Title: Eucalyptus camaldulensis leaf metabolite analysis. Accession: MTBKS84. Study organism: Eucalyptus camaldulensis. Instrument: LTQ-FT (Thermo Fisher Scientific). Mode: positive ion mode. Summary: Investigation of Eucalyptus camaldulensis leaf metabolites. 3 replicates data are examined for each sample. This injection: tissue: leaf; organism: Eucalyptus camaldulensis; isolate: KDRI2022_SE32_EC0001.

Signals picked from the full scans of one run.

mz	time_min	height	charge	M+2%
420.193	24.53	1.5e4	1	-
843.455	24.53	1.3e4	-	-
795.270	24.53	1.2e4	-	-
420.182	24.56	2.0e4	-	-
420.175	24.59	3.7e4	1	-
425.130	24.59	2.7e4	1	-
822.340	24.59	2.3e4	-	-
487.113	24.59	2.2e4	-	-
827.296	24.59	2.1e4	1	-
713.193	24.59	1.4e4	-	-
422.134	24.59	1.3e4	-	-
496.239	24.59	1.3e4	-	-
506.187	24.61	4.1e4	1	-
511.142	24.61	3.5e4	1	-
501.195	24.67	3.7e4	1	-
496.239	24.67	2.5e4	-	-
271.188	24.67	1.9e4	-	-
311.995	24.70	1.5e4	-	-
450.176	24.70	1.2e4	-	-
517.226	24.73	6.2e4	1	-
380.032	24.73	5.2e4	1	-
495.244	24.73	3.9e4	1	-
379.039	24.73	2.5e4	-	-
373.183	24.73	2.3e4	-	-
377.178	24.73	1.7e4	-	-
633.143	24.76	4.0e4	-	-
531.205	24.76	1.3e4	-	-
379.100	24.79	1.9e4	-	-
433.168	24.79	1.5e4	-	-
512.234	24.79	1.5e4	-	-
526.250	24.79	1.3e4	-	-
428.213	24.79	1.1e4	-	-
373.184	24.81	5.1e4	1	-
672.287	24.81	3.1e4	1	-
677.243	24.81	2.4e4	-	-
517.190	24.81	1.2e4	-	-
406.207	24.87	3.9e4	1	-
411.163	24.87	3.7e4	-	-
405.173	24.87	2.1e4	-	-
373.174	24.87	1.1e4	-	-
368.228	24.90	2.0e4	-	-
446.200	24.90	1.8e4	-	-
424.218	24.90	1.3e4	-	-
503.210	24.93	5.7e4	1	-
308.001	24.93	4.1e4	-	-
498.255	24.93	3.3e4	-	-
695.227	24.93	1.2e4	-	-
481.228	24.96	4.7e4	1	-
380.032	24.96	4.7e4	-	-
804.127	24.96	3.4e4	1	17
427.085	24.96	3.4e4	-	-
351.049	24.96	2.4e4	1	-
469.354	24.96	1.9e4	-	-
809.082	24.96	1.6e4	1	-
805.111	24.96	1.2e4	1	-
669.198	24.99	4.9e4	1	-
309.998	24.99	4.8e4	-	-
674.153	24.99	4.1e4	1	-
652.171	24.99	3.9e4	1	-
668.136	24.99	3.6e4	1	-
635.145	24.99	3.2e4	-	-
664.242	24.99	2.9e4	-	-
647.216	24.99	2.8e4	-	-
657.127	24.99	2.5e4	-	-
673.092	24.99	2.4e4	1	-
501.197	24.99	1.7e4	-	-
324.111	24.99	1.6e4	-	-
651.110	24.99	1.4e4	-	-
679.109	24.99	1.3e4	-	-
518.224	24.99	1.2e4	-	-
309.991	24.99	1.2e4	-	-
937.342	24.99	1.2e4	1	-
616.260	24.99	1.1e4	-	-
932.386	24.99	1.1e4	-	-
996.196	24.99	1.1e4	-	-
386.058	25.05	2.9e4	1	-
307.994	25.05	1.5e4	-	-
346.093	25.05	1.3e4	-	-
540.613	25.05	1.2e4	-	-
308.001	25.08	5.7e4	-	-
377.042	25.08	3.7e4	-	-
581.151	25.08	2.2e4	-	-
311.995	25.08	1.6e4	-	-
271.188	25.08	1.4e4	-	-
429.137	25.11	1.3e4	-	-
733.206	25.13	3.2e4	1	-
512.146	25.13	2.7e4	-	-
734.268	25.13	2.2e4	-	-
729.312	25.13	1.8e4	-	-
739.223	25.13	1.6e4	-	-
412.218	25.13	1.6e4	-	-
389.180	25.13	1.5e4	-	-
515.210	25.13	1.2e4	-	-
236.184	25.16	1.6e4	-	-
227.128	25.21	4.3e4	-	-
408.155	25.21	3.4e4	-	-
799.295	25.21	3.1e4	-	-
815.302	25.21	2.9e4	-	-
794.340	25.21	2.8e4	1	-
794.367	25.21	2.6e4	-	-
799.322	25.21	2.3e4	1	-
417.173	25.21	2.0e4	-	-
473.133	25.21	1.8e4	-	-
227.124	25.21	1.4e4	-	-
205.582	25.21	1.1e4	-	-
389.181	25.24	2.9e4	-	-
997.456	25.24	2.1e4	1	-
227.127	25.24	1.1e4	-	-
380.032	25.26	5.9e4	-	-
308.001	25.26	5.7e4	1	10
899.318	25.26	3.0e4	1	-
273.092	25.26	2.7e4	-	-
705.236	25.26	2.6e4	-	-
661.271	25.26	2.0e4	-	-
894.362	25.26	2.0e4	-	-
205.578	25.26	1.7e4	-	-
699.185	25.26	1.2e4	-	-
683.253	25.28	2.2e4	-	-
589.211	25.28	1.4e4	-	-
511.125	25.28	1.2e4	-	-
610.212	25.28	1.2e4	-	-
506.181	25.31	1.1e4	-	-
273.092	25.34	5.2e4	1	-
409.183	25.34	4.1e4	-	-
273.095	25.34	3.9e4	-	-
624.160	25.34	3.5e4	1	-
589.151	25.34	3.5e4	-	-
404.228	25.34	2.8e4	-	-
855.224	25.36	3.0e4	1	-
439.103	25.36	1.5e4	-	-
434.124	25.36	1.5e4	-	-
346.150	25.36	1.4e4	-	-
605.116	25.36	1.4e4	-	-
567.169	25.36	1.2e4	-	-
583.134	25.38	3.8e4	-	-
473.200	25.38	2.4e4	-	-
273.100	25.38	1.6e4	-	-
380.022	25.38	1.5e4	-	-
468.244	25.38	1.4e4	-	-
612.209	25.38	1.2e4	-	-
409.069	25.38	1.2e4	-	-
484.275	25.41	1.8e4	-	-
364.194	25.43	2.3e4	-	-
627.263	25.43	1.3e4	-	-
463.215	25.45	5.4e4	1	-
333.191	25.45	5.1e4	1	-
441.233	25.45	3.6e4	-	-
347.170	25.45	2.6e4	-	-
404.155	25.45	2.0e4	-	-
458.260	25.45	2.0e4	-	-
409.111	25.45	1.6e4	-	-
370.155	25.45	1.4e4	-	-
329.158	25.45	1.4e4	-	-
489.231	25.45	1.3e4	-	-
605.221	25.45	1.2e4	-	-
600.266	25.45	1.2e4	-	-
451.218	25.45	1.1e4	-	-
657.207	25.50	1.5e4	-	-
469.168	25.50	1.5e4	-	-
641.242	25.50	1.3e4	-	-
535.203	25.50	1.1e4	-	-
329.160	25.54	4.3e4	-	-
369.143	25.54	3.7e4	-	-
452.228	25.54	3.6e4	1	-
364.188	25.54	3.2e4	-	-
369.149	25.54	2.7e4	-	-
710.360	25.54	2.5e4	-	-
293.120	25.54	2.0e4	-	-
347.162	25.54	1.9e4	1	-
610.275	25.54	1.7e4	-	-
715.281	25.54	1.6e4	-	-
311.149	25.54	1.4e4	-	-
395.095	25.54	1.3e4	-	-
380.032	25.57	4.9e4	-	-
506.187	25.57	3.3e4	-	-
379.039	25.57	2.3e4	1	-
828.407	25.57	1.4e4	-	-
828.378	25.57	1.3e4	-	-
311.995	25.57	1.3e4	-	-
929.460	25.60	4.6e4	-	-
657.288	25.60	4.1e4	-	-
482.268	25.60	3.3e4	-	-
833.333	25.60	2.6e4	1	-
889.403	25.60	2.5e4	-	-
833.362	25.60	2.3e4	1	-
372.127	25.60	2.2e4	-	-
377.082	25.60	1.7e4	-	-
487.229	25.60	1.3e4	-	-
833.402	25.60	1.1e4	-	-
948.434	25.63	4.4e4	2	-
951.382	25.63	3.9e4	1	17
243.608	25.63	3.5e4	-	-
355.102	25.63	3.5e4	-	-
721.389	25.63	3.0e4	1	-
243.603	25.63	2.9e4	-	-
243.610	25.63	1.8e4	-	-
243.606	25.63	1.7e4	-	-
374.218	25.63	1.7e4	-	-
946.427	25.63	1.7e4	1	-
232.618	25.63	1.6e4	-	-
